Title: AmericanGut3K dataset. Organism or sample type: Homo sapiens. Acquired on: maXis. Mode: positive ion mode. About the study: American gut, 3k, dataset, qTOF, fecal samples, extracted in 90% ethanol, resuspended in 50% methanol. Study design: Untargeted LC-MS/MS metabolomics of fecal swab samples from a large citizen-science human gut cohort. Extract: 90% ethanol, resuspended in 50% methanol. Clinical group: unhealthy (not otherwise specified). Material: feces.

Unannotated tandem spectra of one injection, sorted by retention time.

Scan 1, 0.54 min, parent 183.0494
Vs, above 50% of base peak at m/z 159.9682,183.0497.
S, 15-50% at m/z 97.9694,103.0383,107.0718,113.9647,119.0717,131.9733,141.9580,147.0633,148.0416,165.0792,166.0493.
M, 4-15% at m/z 167.0423.

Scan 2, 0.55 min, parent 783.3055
Vs, above 50% of base peak at m/z 221.0993.
S, 15-50% at m/z 143.0708,203.0917,383.1555.
M, 4-15% at m/z 97.0268,113.0579,127.0366,155.0659,163.0593,185.0807,222.1060,325.1132,441.1892,545.2047.

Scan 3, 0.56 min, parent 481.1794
Vs, above 50% of base peak at m/z 128.0669,130.0815,149.0611,190.0564,201.9817,228.0428,239.0801,271.0627,335.0404,335.9000,351.9428,360.2306,428.9938,478.1837.

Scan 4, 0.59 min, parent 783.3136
Vs, above 50% of base peak at m/z 143.0713,221.1031.
S, 15-50% at m/z 203.0907,383.1533.
M, 4-15% at m/z 97.0271,113.0600,144.0746,145.0468,183.0871,185.0788,331.1183,345.9630,384.1548,546.4958.

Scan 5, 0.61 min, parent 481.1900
Vs, above 50% of base peak at m/z 481.1912.
M, 4-15% at m/z 113.0079,162.0537,189.0583,236.0238,236.0907,240.0846,245.9933,262.1211,299.2576,378.9219,393.0690,421.1651,463.1758.

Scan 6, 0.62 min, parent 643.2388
Vs, above 50% of base peak at m/z 643.2433.
M, 4-15% at m/z 113.0507,114.0624,143.0691,224.0322,233.9719,240.0775,247.0214,297.0440,326.9610,406.0728,419.1165,534.6375,641.2442.

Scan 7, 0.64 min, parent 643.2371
Vs, above 50% of base peak at m/z 643.2421.
M, 4-15% at m/z 143.0673,162.0551,222.1043,246.0323,251.2093,330.1101,339.1081,363.0341,411.1272,419.1152,421.0929,423.1446,442.9994.

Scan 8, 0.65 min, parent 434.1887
Vs, above 50% of base peak at m/z 434.1841.
M, 4-15% at m/z 129.1405,130.0727,159.0663,169.0977,193.0464,201.0719,239.1875,240.1748,258.9640,264.0760,272.1506,367.9743,416.1855.

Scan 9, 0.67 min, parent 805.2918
Vs, above 50% of base peak at m/z 805.2903.
M, 4-15% at m/z 143.0667,173.0754,292.0724,341.7868,384.1544,402.1245,405.0949,405.1279,423.1407,449.0502,457.8525,587.1914,625.2324.

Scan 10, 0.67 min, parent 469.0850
Vs, above 50% of base peak at m/z 246.0385.
S, 15-50% at m/z 247.0367.
M, 4-15% at m/z 187.0205,202.0575,208.0455,241.0747,243.0366,246.3021,252.9981,308.0549,309.0785,383.0259,435.1365,466.1613.

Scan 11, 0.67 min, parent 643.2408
Vs, above 50% of base peak at m/z 643.2451.
S, 15-50% at m/z 330.1076.
M, 4-15% at m/z 109.0371,143.0700,185.0920,298.0653,301.0951,337.0319,411.1376,413.4825,423.1388,423.1655,463.1837,625.2421.

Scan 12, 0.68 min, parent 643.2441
Vs, above 50% of base peak at m/z 643.2477.
M, 4-15% at m/z 223.1099,301.0955,330.0630,330.1130,406.1445,424.1437,465.1140,534.1653,583.2178,625.2342.
W, below 4% at m/z 127.0753,377.8165,463.1737.

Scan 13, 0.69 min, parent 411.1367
Vs, above 50% of base peak at m/z 411.1364.
S, 15-50% at m/z 292.0791,301.0823.
M, 4-15% at m/z 85.0301,124.9932,129.0547,143.0732,157.0439,159.9389,170.0365,190.0442,229.0652,292.0000,330.1028.

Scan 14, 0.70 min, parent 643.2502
Vs, above 50% of base peak at m/z 643.2432.
M, 4-15% at m/z 185.0390,233.0046,297.9276,330.0969,330.1154,403.0973,411.1350,412.1439,423.1482,523.2057,583.2310,631.8973.
W, below 4% at m/z 640.2663.

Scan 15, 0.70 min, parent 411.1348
Vs, above 50% of base peak at m/z 411.1333.
S, 15-50% at m/z 229.0669,292.0796,330.1099,337.0792.
M, 4-15% at m/z 204.0888,212.1138,214.0813,217.0376,247.1162,255.0437,358.0654,375.1109,389.0775.

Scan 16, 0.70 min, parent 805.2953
Vs, above 50% of base peak at m/z 805.2913.
M, 4-15% at m/z 204.0973,213.1147,405.1425,406.1310,411.1324,423.1523,425.1593,429.3597,481.1859,512.1375,585.2222,644.0179,803.0804.

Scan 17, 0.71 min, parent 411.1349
Vs, above 50% of base peak at m/z 411.1354.
M, 4-15% at m/z 145.0480,173.0428,175.0443,207.0297,220.0611,229.0389,238.0625,259.0477,301.0878,319.0721,321.1188,337.0753,394.1207.

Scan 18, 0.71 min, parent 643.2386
Vs, above 50% of base peak at m/z 643.2427.
M, 4-15% at m/z 330.1100,411.1449,423.1425,480.0789,583.2224.
W, below 4% at m/z 301.0904,323.0663,381.1214,398.4402,463.1904,596.6076,625.2103,641.2180.

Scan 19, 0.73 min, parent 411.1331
Vs, above 50% of base peak at m/z 411.1350.
M, 4-15% at m/z 97.0303,158.0414,193.0469,198.1133,216.0633,220.0487,229.0706,230.0749,251.0883,301.0836,313.1292,323.0958,337.0847.

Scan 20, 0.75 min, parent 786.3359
Vs, above 50% of base peak at m/z 143.0698,221.1015.
S, 15-50% at m/z 203.0918,383.1540,622.0280.
M, 4-15% at m/z 97.0278,117.0563,144.0678,145.0491,185.0786,222.1059,384.1629,385.1605,441.1934.

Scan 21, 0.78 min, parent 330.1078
Vs, above 50% of base peak at m/z 330.1088.
S, 15-50% at m/z 321.1032.
M, 4-15% at m/z 127.0400,138.0283,169.0462,220.0574,227.2032,236.0487,240.0728,249.0863,253.0418,259.0486,288.8882,313.0654.

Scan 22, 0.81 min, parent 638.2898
Vs, above 50% of base peak at m/z 143.0690,221.1045,330.1056.
S, 15-50% at m/z 117.0531,127.0393,172.0102,173.0773,203.0941,222.1041,383.1592,411.1416,442.1947,472.0959,481.1775.

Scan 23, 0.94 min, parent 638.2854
Vs, above 50% of base peak at m/z 143.0698,330.1078.
S, 15-50% at m/z 97.0303,185.0819,203.0900,221.1063,253.0700,583.2225.
M, 4-15% at m/z 144.0724,216.9680,312.1026,423.1570,441.1949,481.1859.

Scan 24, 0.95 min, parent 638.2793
Vs, above 50% of base peak at m/z 143.0703,203.0924,221.1013,330.1078.
S, 15-50% at m/z 97.0275,117.0553,141.0581,173.0837,185.0840,383.1720,423.1519,441.1996,523.2043,583.2280.

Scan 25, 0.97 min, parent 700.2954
Vs, above 50% of base peak at m/z 481.1907.
S, 15-50% at m/z 482.1980.
M, 4-15% at m/z 145.0608,210.2293,220.0804,478.0853,483.1983,539.1599,644.0149.
W, below 4% at m/z 236.0405,330.1033,421.1677,452.8158,589.1757.

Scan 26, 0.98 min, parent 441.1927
Vs, above 50% of base peak at m/z 143.0696,203.0883.
S, 15-50% at m/z 97.0279,127.0431,144.0727,173.0777,185.0827,220.1156,221.1066,229.0604,330.1062.
M, 4-15% at m/z 113.0605,204.0946,220.0684.

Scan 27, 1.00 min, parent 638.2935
Vs, above 50% of base peak at m/z 143.0701,203.0958,330.1089.
S, 15-50% at m/z 97.0292,221.0983,222.1025,583.2151.
M, 4-15% at m/z 144.0753,185.0802,331.1168,423.1485,442.1763,466.0976,481.1947.

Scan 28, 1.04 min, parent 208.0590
Vs, above 50% of base peak at m/z 146.0588.
S, 15-50% at m/z 87.0460,128.0507,163.0973.
M, 4-15% at m/z 77.0597,89.0600,103.0375,107.0676,133.0867,146.0309,147.0591,148.0387,154.1010,190.0490.

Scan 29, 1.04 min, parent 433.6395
Vs, above 50% of base peak at m/z 330.1049.
M, 4-15% at m/z 81.0360,127.1179,212.1131,234.0671,235.0506,235.1082,242.1076,260.1140,265.0460,321.0977,333.1527,381.9520,386.1157.

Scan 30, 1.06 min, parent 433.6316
Vs, above 50% of base peak at m/z 330.1057.
S, 15-50% at m/z 240.0717,331.1078.
M, 4-15% at m/z 144.0256,158.9985,177.1606,198.0677,199.0645,265.0540,321.1090,383.1545,386.1059,390.0909,400.0091.

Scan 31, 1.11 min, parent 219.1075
Vs, above 50% of base peak at m/z 217.1039,219.1062.
S, 15-50% at m/z 202.1078.
M, 4-15% at m/z 90.0385,116.0372,124.0693,143.9926,154.0318,166.0057,172.1357,182.0914,189.0851,203.0930,217.0206.

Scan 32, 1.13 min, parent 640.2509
Vs, above 50% of base peak at m/z 143.0719,185.0802,221.1030,330.1119.
S, 15-50% at m/z 85.0299,203.0965,217.0453,321.1006,350.7958,389.1446,421.1189,583.2262,625.2203.
M, 4-15% at m/z 97.0272.

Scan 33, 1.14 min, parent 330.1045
Vs, above 50% of base peak at m/z 330.1065.
M, 4-15% at m/z 144.9856,157.0186,184.0490,189.0559,193.0342,217.0374,219.0249,240.0759,259.0469,260.0507,277.0568,285.0747,321.1007.

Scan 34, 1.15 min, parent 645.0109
Vs, above 50% of base peak at m/z 643.2405.
M, 4-15% at m/z 583.2211,625.2269,643.1738.
W, below 4% at m/z 217.0397,279.0576,303.0931,310.9771,331.1025,423.1516,425.1618,437.1316,524.1218,643.1119.

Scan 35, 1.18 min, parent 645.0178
Vs, above 50% of base peak at m/z 643.2451.
M, 4-15% at m/z 215.9855,253.0582,330.1098,331.2140,332.1082,333.1183,396.9980,423.1492,527.5720,583.2187,594.5038,625.2374,645.0110.

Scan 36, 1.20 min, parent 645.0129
Vs, above 50% of base peak at m/z 643.2434.
M, 4-15% at m/z 168.0592,257.0065,303.1030,305.2066,330.0871,363.1213,491.2405,541.0359,580.6365,585.2283,609.6636,625.2319,643.0486.

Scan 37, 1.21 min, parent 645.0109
Vs, above 50% of base peak at m/z 643.2420.
S, 15-50% at m/z 645.0101.
M, 4-15% at m/z 193.0276,229.0167,264.0138,301.1292,366.1681,379.0925,396.0406,417.0260,449.0508,481.1906,506.2077,532.0912.

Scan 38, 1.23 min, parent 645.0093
Vs, above 50% of base peak at m/z 643.2411.
S, 15-50% at m/z 85.0529,187.0355,240.0867,266.0809,481.1980,528.0638,645.0093.
M, 4-15% at m/z 135.0063,161.0203,174.1025,240.9322,244.0818,533.0059.

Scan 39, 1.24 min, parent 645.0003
Vs, above 50% of base peak at m/z 643.2430.
S, 15-50% at m/z 444.7271.
M, 4-15% at m/z 129.0515,214.9908,324.3450,362.9074,377.9284,418.9622,509.4373,525.4041,554.5565,563.4938,573.4957,643.3289.

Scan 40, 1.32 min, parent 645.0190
Vs, above 50% of base peak at m/z 643.2463.
S, 15-50% at m/z 175.0416,326.6731,354.4205,374.2288,381.9223,400.0531,411.4562,418.9931,419.0263,505.1817,518.1083,521.5228,602.0385.

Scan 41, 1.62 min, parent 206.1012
Vs, above 50% of base peak at m/z 146.0599,188.0692.
S, 15-50% at m/z 144.0792.
M, 4-15% at m/z 97.0949,118.0674,130.0632,143.0747,147.0619,159.0882,165.0022,170.0606,184.9683,189.0715.
W, below 4% at m/z 117.0588.

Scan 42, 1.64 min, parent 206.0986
Vs, above 50% of base peak at m/z 188.0708.
S, 15-50% at m/z 146.0601,189.0722.
M, 4-15% at m/z 118.0635,144.0826,147.0596,159.0896,170.0642,182.9762.
W, below 4% at m/z 123.0934,132.0829,179.0115,203.0002,206.0969.

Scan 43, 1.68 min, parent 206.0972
Vs, above 50% of base peak at m/z 146.0602,188.0694.
S, 15-50% at m/z 144.0824.
M, 4-15% at m/z 118.0652,147.0657,159.0910,170.0579,189.0760.
W, below 4% at m/z 117.0517,130.0637,131.0679,132.0815,180.0588,188.0229.

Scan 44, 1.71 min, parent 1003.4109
Vs, above 50% of base peak at m/z 221.1030,383.1561.
S, 15-50% at m/z 127.0383,143.0680,185.0794,203.0885,325.1110,441.2096,603.2332.
M, 4-15% at m/z 113.0577,155.0717,222.1056,384.1572,533.5122.

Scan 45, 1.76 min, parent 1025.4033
Vs, above 50% of base peak at m/z 1025.3950.
S, 15-50% at m/z 203.0900.
M, 4-15% at m/z 113.0609,163.0562,223.1068,405.1411,479.9697,522.2041,522.2360,625.2397,669.7284,715.5289,777.1807,1022.7922.

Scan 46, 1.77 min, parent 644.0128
Vs, above 50% of base peak at m/z 644.0140.
M, 4-15% at m/z 130.0646,182.9754,221.0073,232.0012,321.8784,340.1003,520.3635,533.1835,575.5590,585.8791,622.0347,623.0333,640.9955.

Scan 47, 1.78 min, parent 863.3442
Vs, above 50% of base peak at m/z 863.3370.
M, 4-15% at m/z 113.0542,128.0459,185.0916,365.0356,424.1524,436.9206,483.1557,523.2136,524.1349,596.6465,658.5703,807.1851,846.1956.

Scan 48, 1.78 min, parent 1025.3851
Vs, above 50% of base peak at m/z 1025.3912.
S, 15-50% at m/z 384.1638.
M, 4-15% at m/z 143.0685,203.0852,321.0932,447.0584,452.0478,466.1996,521.1401,521.2122,521.9976,625.2265,847.1746,863.3254.

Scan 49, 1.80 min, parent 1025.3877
Vs, above 50% of base peak at m/z 1025.3901.
S, 15-50% at m/z 625.2347.
M, 4-15% at m/z 137.9416,140.0097,143.0736,223.1060,276.0816,301.0934,330.1176,404.1792,405.1397,442.2008,583.2416,805.2895.

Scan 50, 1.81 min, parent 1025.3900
Vs, above 50% of base peak at m/z 1025.3870.
M, 4-15% at m/z 143.0704,203.0875,221.1035,330.1314,368.1350,384.1731,521.1782,523.1914,523.7041,536.7654,604.2335,625.2415,645.2748.

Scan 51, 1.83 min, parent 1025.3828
Vs, above 50% of base peak at m/z 1025.3882.
S, 15-50% at m/z 643.2454.
M, 4-15% at m/z 143.0693,222.1063,383.1401,521.1776,608.4555,625.2352,783.6343,805.2819,832.1345,863.3406,864.3240,966.3622.

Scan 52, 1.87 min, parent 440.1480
Vs, above 50% of base peak at m/z 97.0270,113.9960,170.9850,185.0829,198.0627,203.0893,230.1262,240.0735,242.0373,301.0851,330.1064,335.1003,358.0660,399.2426.

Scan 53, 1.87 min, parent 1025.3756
Vs, above 50% of base peak at m/z 1025.3901.
M, 4-15% at m/z 143.0702,220.0561,330.1106,331.1403,383.1584,438.9903,441.1977,442.1955,521.6850,614.1734,680.3793,792.3270,1022.3878.

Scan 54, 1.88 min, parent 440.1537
Vs, above 50% of base peak at m/z 440.1571.
S, 15-50% at m/z 330.1066.
M, 4-15% at m/z 85.0262,143.0769,201.0058,219.0744,220.0644,229.0624,230.0721,240.0840,249.0753,331.1071,350.1300,437.2734.

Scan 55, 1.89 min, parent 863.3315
Vs, above 50% of base peak at m/z 863.3341.
M, 4-15% at m/z 99.0453,247.0162,321.0945,440.1461,463.1765,464.1796,495.0914,548.1318,643.2437,683.2723,701.2756,744.3042,804.3292.

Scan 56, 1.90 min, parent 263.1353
Vs, above 50% of base peak at m/z 261.1308.
S, 15-50% at m/z 263.1368.
M, 4-15% at m/z 176.0096,255.1115.
W, below 4% at m/z 89.0631,123.0620,124.0752,133.0998,146.0825,151.0265,191.1147,199.1651,216.0759,240.8958.

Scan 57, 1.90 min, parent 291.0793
Vs, above 50% of base peak at m/z 289.0899.
M, 4-15% at m/z 88.0719,115.0079,132.0802,133.0172,159.0677,177.0430,205.0149,205.0938,214.0539,221.0711,274.0984,288.0719,288.2863.

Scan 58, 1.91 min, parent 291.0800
Vs, above 50% of base peak at m/z 289.0871.
S, 15-50% at m/z 231.0790.
M, 4-15% at m/z 130.0853,133.0103,137.0868,177.0412,178.9996,189.1206,213.0396,221.0788,247.0488,257.9073,265.0883,289.1251.

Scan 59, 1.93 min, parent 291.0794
Vs, above 50% of base peak at m/z 289.0885,291.0793.
M, 4-15% at m/z 133.0165,160.1095,177.0440,195.0538,199.0919,231.0897,233.0769,259.9256,277.0473.
W, below 4% at m/z 151.0286,221.0731,249.0497.

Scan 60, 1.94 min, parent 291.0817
Vs, above 50% of base peak at m/z 289.0876.
S, 15-50% at m/z 291.0851.
M, 4-15% at m/z 151.0248,177.0410,231.0842,265.1013.
W, below 4% at m/z 86.0639,153.9992,156.0474,178.1212,195.0465,207.0405,236.9347,270.9624.

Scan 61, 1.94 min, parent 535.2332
Vs, above 50% of base peak at m/z 297.0905.
S, 15-50% at m/z 261.1292.
M, 4-15% at m/z 159.0383,256.9996,298.0926,299.0951.
W, below 4% at m/z 143.0685,171.0916,209.0793,217.0404,258.0796,291.0763,308.0985,499.1746.

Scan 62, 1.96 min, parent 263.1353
Vs, above 50% of base peak at m/z 261.1299.
S, 15-50% at m/z 263.1363.
W, below 4% at m/z 198.1088,212.0243,233.1117,234.0863,258.0330,261.0408.

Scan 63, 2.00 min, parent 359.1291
Vs, above 50% of base peak at m/z 359.1284.
S, 15-50% at m/z 97.0246.
M, 4-15% at m/z 98.0049,160.0662,175.0300,205.1167,210.0647,229.0577,253.0669,255.0517,263.0645,319.0173,335.1212,350.1232.

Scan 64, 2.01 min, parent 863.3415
Vs, above 50% of base peak at m/z 863.3394.
M, 4-15% at m/z 143.0733,203.0913,330.1095,440.1508,463.1763,803.3135,860.3337.
W, below 4% at m/z 185.0751,221.1009,609.2321,643.2384,845.3464,861.3243.

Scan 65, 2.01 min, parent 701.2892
Vs, above 50% of base peak at m/z 701.2855.
M, 4-15% at m/z 143.0745,203.0910,233.0841,423.1443,522.2198,683.2740.
W, below 4% at m/z 157.1105,301.1322,412.1750,425.0626,581.2403,642.2485,698.7819.

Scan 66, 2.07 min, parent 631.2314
Vs, above 50% of base peak at m/z 631.2278.
S, 15-50% at m/z 321.0986.
M, 4-15% at m/z 182.0510,203.0566,242.0130,271.0699,279.0881,296.0659,330.1082,379.2524,417.8550,440.1533,481.1313,575.1969.

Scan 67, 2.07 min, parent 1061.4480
Vs, above 50% of base peak at m/z 143.0687,203.0920,221.1031,279.1422,441.1989.
S, 15-50% at m/z 155.0701,185.0830,383.1590,442.2018,499.2536.
M, 4-15% at m/z 144.0742,459.2061,603.2506,663.2894.

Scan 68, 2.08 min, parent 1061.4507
Vs, above 50% of base peak at m/z 143.0698,185.0802,203.0917,221.1011,279.1451,441.1982.
S, 15-50% at m/z 97.0267,204.0980,383.1536,661.2889.
M, 4-15% at m/z 113.0579,144.0725,186.0913,384.1661.

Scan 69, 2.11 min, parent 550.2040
Vs, above 50% of base peak at m/z 550.2002.
S, 15-50% at m/z 240.0632,460.1681.
M, 4-15% at m/z 175.0284,229.0735,233.0843,259.0598,265.0647,300.0466,321.1058,350.1302,479.1523,502.1835,539.1727.

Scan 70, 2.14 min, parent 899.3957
Vs, above 50% of base peak at m/z 143.0697,279.1414.
S, 15-50% at m/z 185.0801,203.0936,221.1026.
M, 4-15% at m/z 113.0581,174.0876,243.0938,243.1220,274.0836,465.1794,499.2396,701.2892,741.7692.

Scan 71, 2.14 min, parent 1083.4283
Vs, above 50% of base peak at m/z 1083.4331.
M, 4-15% at m/z 400.1771,440.6719,446.6523,463.1768,551.7125,587.9788,625.2381,661.3081,683.2128,817.1161,928.9330,989.1908,1054.3948.

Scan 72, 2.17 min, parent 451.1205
Vs, above 50% of base peak at m/z 451.1219.
S, 15-50% at m/z 147.1110,331.1718.
M, 4-15% at m/z 130.0846,198.0695,269.1019,339.1074,359.0700,359.1302,360.1565.
W, below 4% at m/z 143.0687,287.1514,293.1005,382.8311.

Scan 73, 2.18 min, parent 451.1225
Vs, above 50% of base peak at m/z 451.1238.
S, 15-50% at m/z 147.1127.
M, 4-15% at m/z 84.0828,179.0851,182.0839,185.0447,220.1450,267.1287,299.1624,331.1715,341.2410,373.1064,387.1302,449.2085.

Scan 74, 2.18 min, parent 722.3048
Vs, above 50% of base peak at m/z 143.0687,203.0923,221.1019.
S, 15-50% at m/z 145.0472,173.0801,185.0806,204.0900,383.1602,441.1908,441.2258,539.2378.
M, 4-15% at m/z 85.0288,222.1072,545.1500.

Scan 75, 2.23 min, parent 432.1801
Vs, above 50% of base peak at m/z 164.0701,182.0811,305.1504,307.1653.
S, 15-50% at m/z 136.0757,287.1393,289.1579.
M, 4-15% at m/z 126.0932,165.0755,183.0870,245.1268,288.1459,290.1393,306.1511.

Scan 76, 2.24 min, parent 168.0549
Vs, above 50% of base peak at m/z 168.0548.
S, 15-50% at m/z 139.0515.
M, 4-15% at m/z 126.0425,143.9948,148.0574.
W, below 4% at m/z 89.0573,110.9738,120.9842,132.9848,133.0625,135.0483,145.0063,146.0407,155.0449.

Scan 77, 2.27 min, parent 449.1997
Vs, above 50% of base peak at m/z 449.2014.
M, 4-15% at m/z 119.0801,136.0958,160.0992,205.0756,214.0955,243.1497,305.1531,327.1321,385.1216,387.1207,434.2550,447.1599,447.2181.

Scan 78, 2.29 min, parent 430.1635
Vs, above 50% of base peak at m/z 164.0701,182.0805,305.1474.
S, 15-50% at m/z 136.0752,245.1295,287.1397.
M, 4-15% at m/z 124.0773,183.0849,189.7786,200.1073,224.0578,246.1323,306.1551,430.1585.

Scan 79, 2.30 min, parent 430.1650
Vs, above 50% of base peak at m/z 164.0699,182.0804,305.1485.
S, 15-50% at m/z 124.0763,136.0756,183.0840,245.1275,287.1365,306.1499.
M, 4-15% at m/z 165.0733,217.1349,228.1033,246.1318,288.1478.

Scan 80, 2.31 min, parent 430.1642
Vs, above 50% of base peak at m/z 164.0708,182.0807,287.1379,305.1484.
S, 15-50% at m/z 136.0730,245.1312.
M, 4-15% at m/z 122.0620,124.0731,137.0782,158.1185,172.0731,273.1022,288.1399,306.1545.

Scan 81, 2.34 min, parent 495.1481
Vs, above 50% of base peak at m/z 495.1437.
S, 15-50% at m/z 180.1005,493.2240.
M, 4-15% at m/z 158.1192,181.0963,337.0878,375.2014,385.1403,493.1705.
W, below 4% at m/z 158.0289,265.1010,287.1416,337.2148,338.1709.

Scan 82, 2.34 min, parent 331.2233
Vs, above 50% of base peak at m/z 186.1484,331.2270.
M, 4-15% at m/z 86.0963,94.0589,131.0493,138.9833,142.1236,149.0093,154.0904,167.0390,167.0808,187.1496,200.1071,296.1143.

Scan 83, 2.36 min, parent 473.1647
Vs, above 50% of base peak at m/z 393.2080.
S, 15-50% at m/z 394.2149.
M, 4-15% at m/z 171.9339,181.0545,305.1543,470.2350.
W, below 4% at m/z 113.0618,167.0687,176.1494,208.1037,247.0669,303.0172,429.3171,471.1824.

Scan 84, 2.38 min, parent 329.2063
Vs, above 50% of base peak at m/z 89.0595,133.0854,327.2006.
S, 15-50% at m/z 177.1119.
M, 4-15% at m/z 90.0631,134.0889,178.1158,221.1377,239.1490,283.1747,329.2085.
W, below 4% at m/z 87.0443.

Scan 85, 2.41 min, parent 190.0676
Vs, above 50% of base peak at m/z 161.0645,190.0671.
S, 15-50% at m/z 139.0535.
M, 4-15% at m/z 126.0432,135.0472,144.9894,168.0590.
W, below 4% at m/z 113.0369,117.0378,117.9262,119.0099,125.9705,147.0357,148.0541.

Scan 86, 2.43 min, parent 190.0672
Vs, above 50% of base peak at m/z 190.0681.
S, 15-50% at m/z 139.0519,161.0656.
M, 4-15% at m/z 100.0282,126.0420,131.1011,135.0502,141.9926,146.0424,148.0588,162.0680,163.0271,168.0521.
W, below 4% at m/z 146.0625.

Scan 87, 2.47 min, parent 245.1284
Vs, above 50% of base peak at m/z 228.1006,245.1304.
S, 15-50% at m/z 167.0723,168.0809,170.0993,172.1117,182.0956,229.1033.
M, 4-15% at m/z 118.0623,130.0670,154.0664,157.0867,183.1032,227.0878.

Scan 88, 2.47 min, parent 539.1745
Vs, above 50% of base peak at m/z 539.1744.
M, 4-15% at m/z 140.0714,283.1166,419.2272,437.2361,537.2566.
W, below 4% at m/z 239.0913,326.1184,377.1443,378.1373,478.8220,523.2490,537.0543,537.1978.

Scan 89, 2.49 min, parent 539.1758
Vs, above 50% of base peak at m/z 539.1738.
M, 4-15% at m/z 90.0641,140.0696,174.9711,243.0901,339.2419,377.1493,419.2195,435.1781,437.2392,523.2516,536.2450,537.2222,537.2546.

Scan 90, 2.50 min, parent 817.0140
Vs, above 50% of base peak at m/z 419.0054,421.0006.
S, 15-50% at m/z 238.9845,420.0054.
M, 4-15% at m/z 196.1073,203.0183,214.9308,233.0865,281.1261,321.1572,416.9833,421.9984,422.9973,527.2131.

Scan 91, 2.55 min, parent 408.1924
Vs, above 50% of base peak at m/z 349.1836,408.1918.
M, 4-15% at m/z 350.1869.
